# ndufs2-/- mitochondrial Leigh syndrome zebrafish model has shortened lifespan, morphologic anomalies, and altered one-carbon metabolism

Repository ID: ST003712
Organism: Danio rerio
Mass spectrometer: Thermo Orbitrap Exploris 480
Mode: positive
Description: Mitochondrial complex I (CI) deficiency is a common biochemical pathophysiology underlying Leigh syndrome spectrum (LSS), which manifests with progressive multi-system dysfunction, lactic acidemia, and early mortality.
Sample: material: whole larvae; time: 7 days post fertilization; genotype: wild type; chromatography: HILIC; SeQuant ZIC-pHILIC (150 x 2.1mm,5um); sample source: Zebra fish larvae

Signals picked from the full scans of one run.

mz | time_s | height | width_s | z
773.079 | 462 | 1.7e6 | 11 | 1
147.076 | 464 | 5.1e6 | 4 | -
522.121 | 464 | 2.3e6 | 7 | -
367.151 | 464 | 1.9e6 | 10 | 1
84.045 | 465 | 1.1e7 | 6 | 1
131.053 | 465 | 5.1e6 | 10 | 1
147.077 | 466 | 2.6e8 | 7 | 1
130.050 | 466 | 8.9e7 | 9 | 1
130.050 | 466 | 7.9e7 | 7 | 1
122.081 | 466 | 3.9e7 | 21 | -
156.077 | 466 | 3.6e7 | 6 | -
148.080 | 466 | 1.4e7 | 9 | 1
169.059 | 466 | 3.2e6 | 6 | 1
101.071 | 466 | 2.5e6 | 9 | -
148.074 | 466 | 1.8e6 | 10 | -
104.107 | 468 | 1.3e8 | 11 | 1
664.117 | 468 | 4.1e7 | 10 | 1
177.124 | 468 | 5.7e6 | 4 | -
147.077 | 469 | 2.3e8 | 10 | 1
156.077 | 469 | 3.1e7 | 7 | -
176.103 | 469 | 4.8e6 | 11 | 1
133.080 | 469 | 2.5e6 | 9 | -
686.099 | 469 | 2.2e6 | 10 | 1
104.071 | 471 | 6.9e7 | 6 | 1
148.080 | 471 | 7.2e6 | 11 | -
261.109 | 471 | 2.2e6 | 4 | -
123.056 | 471 | 1.6e6 | 21 | 1
87.044 | 472 | 1.2e7 | 9 | 1
133.061 | 472 | 1.1e7 | 4 | 1
104.107 | 474 | 1.3e8 | 6 | 1
156.077 | 474 | 2.7e7 | 6 | -
86.060 | 474 | 1.1e7 | 7 | 1
177.124 | 475 | 3.5e7 | 11 | 1
148.133 | 475 | 6.5e6 | 23 | -
104.107 | 476 | 1.4e8 | 6 | 1
104.071 | 476 | 5.3e7 | 6 | -
118.086 | 476 | 3.6e6 | 30 | -
330.074 | 476 | 3.3e6 | 4 | -
156.077 | 478 | 2.9e7 | 10 | -
261.109 | 478 | 1.5e7 | 9 | 1
346.048 | 478 | 4.3e6 | 6 | -
104.107 | 479 | 1.5e8 | 10 | 1
202.065 | 479 | 1.4e7 | 9 | 1
200.049 | 479 | 2.1e6 | 11 | 1
184.074 | 481 | 1.1e7 | 4 | -
330.074 | 481 | 1.0e7 | 9 | 1
666.133 | 481 | 8.1e6 | 10 | 1
114.066 | 481 | 6.0e6 | 7 | -
106.050 | 481 | 5.8e6 | 4 | -
198.088 | 481 | 3.8e6 | 14 | -
308.092 | 482 | 7.5e7 | 7 | 1
348.071 | 482 | 2.9e6 | 10 | 1
104.107 | 483 | 1.0e8 | 14 | 1
148.061 | 483 | 1.5e7 | 4 | -
106.050 | 485 | 1.6e7 | 10 | 1
216.064 | 485 | 8.7e6 | 9 | 1
114.066 | 486 | 6.2e6 | 19 | -
175.072 | 486 | 3.2e6 | 9 | 1
184.074 | 488 | 3.2e8 | 4 | 1
148.061 | 488 | 1.2e8 | 7 | 1
148.061 | 489 | 1.7e8 | 7 | 1
367.140 | 489 | 1.3e8 | 11 | 1
149.064 | 489 | 9.8e6 | 9 | 1
102.055 | 489 | 6.2e6 | 7 | 1
176.103 | 489 | 4.1e6 | 7 | 1
105.111 | 489 | 4.0e6 | 13 | -
184.074 | 491 | 4.2e8 | 9 | 1
148.061 | 491 | 1.7e8 | 9 | 1
149.064 | 491 | 9.4e6 | 7 | 1
84.045 | 491 | 9.2e6 | 10 | 1
222.030 | 491 | 5.4e6 | 14 | 1
206.056 | 492 | 7.6e6 | 10 | 1
102.055 | 492 | 5.5e6 | 7 | 1
427.107 | 492 | 5.4e6 | 14 | 1
389.122 | 492 | 4.1e6 | 11 | 1
130.050 | 493 | 2.1e7 | 6 | -
369.144 | 493 | 1.6e6 | 13 | -
132.077 | 495 | 1.1e7 | 11 | -
134.045 | 495 | 9.0e6 | 4 | -
489.116 | 495 | 3.5e6 | 4 | -
184.074 | 496 | 2.5e8 | 13 | 1
162.076 | 496 | 4.5e6 | 9 | 1
134.045 | 499 | 2.0e7 | 7 | 1
262.051 | 499 | 8.7e6 | 24 | 1
489.116 | 501 | 1.8e7 | 10 | 1
177.062 | 501 | 8.7e6 | 10 | 1
184.076 | 501 | 2.1e6 | 6 | -
199.044 | 502 | 4.0e6 | 9 | 1
215.018 | 502 | 1.7e6 | 10 | -
198.088 | 503 | 4.5e6 | 26 | 1
856.888 | 503 | 3.0e6 | 14 | 2
184.071 | 503 | 1.7e6 | 13 | -
185.077 | 505 | 8.5e6 | 9 | -
118.086 | 506 | 4.2e6 | 54 | -
246.157 | 506 | 2.2e6 | 11 | 1
148.061 | 508 | 7.1e6 | 9 | -
122.081 | 509 | 1.4e7 | 4 | -
142.027 | 511 | 6.9e6 | 4 | -
104.107 | 512 | 1.3e7 | 11 | -
198.088 | 513 | 3.5e6 | 37 | -
243.075 | 513 | 2.3e6 | 9 | 1
212.043 | 515 | 5.8e6 | 6 | -
399.145 | 515 | 2.7e6 | 9 | 1
164.009 | 515 | 2.0e6 | 9 | -
142.027 | 516 | 4.0e7 | 9 | 1
122.081 | 516 | 1.5e7 | 26 | -
283.046 | 516 | 7.8e6 | 7 | -
353.063 | 518 | 9.4e6 | 4 | 1
961.912 | 518 | 3.2e6 | 20 | -
1154.495 | 518 | 2.5e6 | 20 | -
1154.594 | 518 | 2.3e6 | 16 | -
962.330 | 518 | 2.2e6 | 19 | -
106.086 | 518 | 2.1e6 | 11 | -
202.048 | 518 | 1.6e6 | 10 | -
961.995 | 521 | 4.3e6 | 20 | -
1049.085 | 521 | 2.3e6 | 14 | 1
1049.632 | 522 | 5.3e6 | 16 | -
1049.541 | 522 | 5.1e6 | 16 | -
1049.267 | 522 | 5.0e6 | 17 | 1
1154.193 | 522 | 4.9e6 | 13 | -
1049.176 | 522 | 4.6e6 | 14 | 1
1154.394 | 522 | 3.9e6 | 16 | -
564.099 | 522 | 3.8e6 | 10 | 1
1154.293 | 522 | 3.5e6 | 19 | -
445.062 | 522 | 2.9e6 | 13 | 1
216.015 | 522 | 2.8e6 | 17 | -
775.135 | 522 | 2.6e6 | 10 | 1
1153.993 | 522 | 2.3e6 | 17 | 1
961.745 | 522 | 1.7e6 | 16 | 3
887.996 | 522 | 1.6e6 | 16 | -
212.043 | 523 | 6.3e8 | 7 | 1
423.080 | 523 | 1.1e8 | 9 | 1
213.047 | 523 | 2.7e7 | 10 | 1
634.116 | 523 | 2.2e7 | 9 | 1
114.066 | 523 | 1.9e7 | 7 | -
845.152 | 523 | 9.0e6 | 7 | 1
213.041 | 523 | 6.9e6 | 10 | 1
1049.449 | 523 | 5.1e6 | 19 | -
1049.358 | 523 | 5.1e6 | 19 | -
195.017 | 523 | 4.1e6 | 10 | -
234.026 | 523 | 4.0e6 | 13 | -
1056.189 | 523 | 3.7e6 | 7 | 1
962.246 | 523 | 3.6e6 | 23 | -
961.828 | 523 | 3.1e6 | 19 | 3
424.077 | 523 | 2.3e6 | 9 | -
250.000 | 523 | 2.2e6 | 14 | -
1049.814 | 523 | 1.6e6 | 20 | 1
132.077 | 525 | 1.3e7 | 26 | 1
395.110 | 525 | 3.6e6 | 11 | 1
194.033 | 525 | 3.2e6 | 10 | -
270.097 | 525 | 2.2e6 | 10 | -
1049.905 | 525 | 2.0e6 | 6 | -
212.044 | 526 | 4.8e8 | 6 | 1
1030.163 | 526 | 2.0e6 | 10 | 1
819.126 | 528 | 3.7e6 | 10 | 1
1049.723 | 528 | 2.6e6 | 17 | -
616.046 | 528 | 2.3e6 | 10 | 1
1153.893 | 528 | 2.0e6 | 10 | 1
204.087 | 529 | 4.6e6 | 13 | 1
324.060 | 529 | 3.6e6 | 10 | 1
186.076 | 529 | 2.8e6 | 13 | 1
1154.093 | 529 | 2.5e6 | 20 | -
615.155 | 529 | 1.6e6 | 11 | 1
608.090 | 531 | 8.7e6 | 13 | 1
223.075 | 531 | 4.8e6 | 10 | 1
1134.786 | 531 | 1.8e6 | 49 | -
315.081 | 532 | 2.2e6 | 9 | 1
1031.624 | 532 | 1.6e6 | 36 | -
212.044 | 533 | 6.8e7 | 7 | -
184.074 | 533 | 5.3e7 | 6 | -
229.059 | 533 | 2.4e6 | 9 | -
349.055 | 533 | 2.2e6 | 10 | 1
1134.686 | 533 | 1.8e6 | 42 | -
1134.987 | 533 | 1.7e6 | 46 | -
114.066 | 535 | 1.4e7 | 7 | -
293.099 | 535 | 8.3e6 | 14 | 1
1134.886 | 535 | 2.0e6 | 34 | -
122.081 | 538 | 1.1e7 | 16 | -
428.038 | 538 | 2.9e6 | 12 | 1
1031.715 | 539 | 1.7e6 | 43 | -
1031.806 | 539 | 1.6e6 | 42 | -
114.066 | 546 | 1.0e7 | 11 | -
104.107 | 546 | 2.5e6 | 27 | -
118.086 | 548 | 2.8e6 | 7 | -
198.088 | 548 | 2.0e6 | 7 | -
243.027 | 548 | 1.6e6 | 6 | 1
219.006 | 551 | 3.3e6 | 6 | 1
243.027 | 551 | 2.1e6 | 7 | 1
122.081 | 552 | 8.6e6 | 7 | -
114.066 | 552 | 7.1e6 | 10 | -
132.077 | 552 | 5.7e6 | 11 | -
118.086 | 555 | 3.4e6 | 21 | -
324.060 | 563 | 2.2e6 | 11 | 1
122.081 | 565 | 1.1e7 | 21 | -
405.010 | 565 | 1.0e7 | 11 | 1
584.090 | 565 | 3.5e6 | 11 | 1
184.074 | 569 | 1.1e7 | 14 | -
225.016 | 569 | 2.5e6 | 9 | 1
212.096 | 572 | 6.3e6 | 10 | 1
183.062 | 572 | 5.1e6 | 10 | 1
